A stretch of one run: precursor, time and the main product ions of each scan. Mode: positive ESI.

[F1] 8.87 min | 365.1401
158.959 7
204.119 6
225.160 7
226.950 14
236.732 4
261.072 8
310.346 9
311.174 5
321.835 6
352.004 9
357.767 8
363.152 8
363.246 5
365.136 100

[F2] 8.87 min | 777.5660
184.889 25
263.122 24
307.083 38
365.134 43
397.875 24
411.036 25
460.303 31
481.316 24
521.344 33
754.093 24
760.529 26
775.534 39
777.555 65
777.563 100

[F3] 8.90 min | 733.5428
250.184 19
309.152 20
371.314 19
391.249 18
421.255 17
491.319 14
491.385 15
545.393 14
568.463 17
717.124 15
720.983 15
724.247 18
731.520 24
733.541 100

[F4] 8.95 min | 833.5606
158.963 53
226.952 52
228.127 42
294.936 45
380.378 44
498.897 48
659.663 42
693.723 45
801.593 42
811.542 42
830.598 86
830.624 100
831.094 44
831.535 81

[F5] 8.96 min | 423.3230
147.945 14
216.924 16
218.103 16
236.986 22
271.960 14
299.272 18
332.255 19
397.284 21
403.369 15
404.361 18
420.361 19
421.178 20
421.275 22
423.322 100

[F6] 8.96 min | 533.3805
79.014 11
114.090 12
147.044 13
176.082 14
191.133 11
262.261 11
388.263 12
393.280 12
465.395 14
467.363 10
471.806 12
491.337 11
529.878 11
533.382 100

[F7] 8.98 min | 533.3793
107.966 7
128.952 7
226.959 8
282.284 7
330.364 7
330.831 7
422.367 6
431.306 7
440.682 9
465.231 6
493.359 6
531.370 13
531.464 6
533.377 100

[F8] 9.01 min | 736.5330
226.953 22
283.114 18
307.209 19
314.204 21
335.222 23
364.895 20
430.908 25
453.216 20
457.302 18
675.377 21
733.479 32
733.574 20
734.416 19
736.522 100

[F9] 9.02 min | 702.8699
158.960 33
162.106 39
212.095 42
329.175 39
331.146 32
362.929 75
363.914 38
399.202 32
430.916 100
448.243 32
498.896 36
511.403 32
700.485 45
701.023 42

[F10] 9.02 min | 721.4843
208.151 19
226.949 18
227.952 18
295.083 24
299.200 16
303.144 16
385.237 17
430.920 27
434.213 16
461.298 17
619.411 20
649.453 16
719.375 18
721.487 100

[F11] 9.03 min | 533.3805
215.021 6
226.943 10
296.867 7
306.153 8
310.855 8
419.765 6
463.357 6
465.360 5
483.966 5
531.344 11
531.387 9
531.794 5
531.872 7
533.381 100

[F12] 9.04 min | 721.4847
90.982 35
226.947 31
291.222 31
378.900 35
389.346 33
503.307 34
516.923 31
548.399 34
551.241 32
633.419 31
718.414 33
718.594 34
719.781 31
721.490 100

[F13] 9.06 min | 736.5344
126.064 85
145.105 94
199.106 100
226.954 66
245.063 77
292.307 85
417.265 87
502.000 68
540.528 75
599.346 77
658.054 75
704.564 72
716.698 68
732.524 89

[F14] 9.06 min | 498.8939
158.966 29
217.081 37
226.953 84
233.108 29
362.926 82
363.927 40
365.127 28
401.397 26
425.087 31
430.913 100
431.933 25
459.300 26
496.845 30
497.381 22

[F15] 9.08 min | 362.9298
129.083 47
158.963 100
179.148 71
188.979 42
226.949 40
226.977 37
227.959 68
247.117 74
293.110 38
302.272 36
320.134 55
361.137 45
361.174 26
361.314 44

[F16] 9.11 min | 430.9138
155.913 14
158.962 26
226.951 100
231.179 14
283.198 14
294.864 16
294.941 14
304.022 13
351.194 12
362.954 12
366.150 15
412.372 14
429.317 35
429.359 24

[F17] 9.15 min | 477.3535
262.100 7
270.983 14
302.213 9
338.704 16
391.312 11
435.317 12
435.375 9
439.342 13
474.529 14
475.249 11
475.317 22
475.389 12
475.427 9
477.351 100

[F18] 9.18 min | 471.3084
206.238 28
218.117 12
226.953 16
269.060 14
337.120 13
357.282 17
399.159 9
402.310 10
414.854 14
455.376 15
465.888 5
467.070 11
469.355 46
471.311 100

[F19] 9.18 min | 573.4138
105.066 19
167.101 20
199.151 19
235.127 18
317.174 21
317.200 21
372.204 16
433.977 29
437.187 18
505.390 14
555.413 18
570.429 15
571.397 34
573.408 100

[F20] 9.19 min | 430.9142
154.156 17
158.958 20
226.890 16
226.950 100
227.952 22
294.932 17
362.909 18
365.134 14
397.268 17
413.436 17
428.356 17
429.234 17
429.321 23
429.371 21

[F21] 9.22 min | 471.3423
104.099 24
191.194 25
226.953 17
233.123 15
268.936 11
276.042 9
322.018 7
322.179 7
357.786 12
400.763 20
454.947 15
469.336 18
469.385 13
471.342 100

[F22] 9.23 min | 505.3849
185.992 31
226.962 28
301.207 20
303.228 31
386.015 23
388.856 16
423.497 28
437.184 29
439.154 16
457.319 27
459.173 18
459.497 17
503.312 19
505.383 100

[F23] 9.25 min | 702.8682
99.098 23
156.981 26
226.955 100
227.960 20
292.302 21
351.217 21
365.123 34
371.184 27
446.269 22
498.902 21
566.884 41
634.877 43
680.779 25
700.176 24

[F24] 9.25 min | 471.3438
200.947 35
249.992 31
264.936 32
304.230 28
322.733 25
336.919 34
360.332 33
404.393 34
411.949 30
458.708 33
469.246 33
469.347 26
469.381 27
471.348 100

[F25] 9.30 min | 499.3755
153.053 28
163.076 31
225.092 30
226.952 100
228.960 26
229.967 26
241.122 24
294.977 21
306.930 23
362.936 33
365.150 30
388.863 23
429.296 41
499.378 99

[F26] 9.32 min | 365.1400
116.152 5
158.962 10
160.105 5
226.949 14
227.956 6
252.885 5
261.136 5
308.050 6
345.233 8
348.004 6
353.888 6
363.132 5
363.291 5
365.136 100

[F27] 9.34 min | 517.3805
107.114 9
216.922 9
226.959 11
233.112 26
234.115 13
242.932 18
243.955 13
261.140 10
277.171 10
457.919 9
478.404 10
515.318 12
515.380 12
517.387 100

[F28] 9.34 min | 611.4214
135.006 12
205.207 12
225.011 12
226.953 13
254.950 10
298.219 10
338.946 12
349.265 11
539.306 13
574.782 10
607.919 12
608.938 20
609.406 12
611.419 100

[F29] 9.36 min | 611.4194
100.018 15
343.140 15
378.892 16
430.914 17
472.900 19
487.376 18
545.486 15
547.151 15
579.353 15
603.349 14
608.920 17
609.459 28
609.736 24
611.425 100

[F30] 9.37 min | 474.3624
141.976 44
191.097 64
226.953 100
336.919 39
340.406 69
384.949 35
391.305 35
407.971 47
431.174 32
431.377 46
459.381 25
468.823 21
471.334 56
472.363 68

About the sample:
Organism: Homo sapiens
Acquired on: maXis
Preparation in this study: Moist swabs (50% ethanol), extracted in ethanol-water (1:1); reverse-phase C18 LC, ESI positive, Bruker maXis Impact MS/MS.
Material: skin swab
Study: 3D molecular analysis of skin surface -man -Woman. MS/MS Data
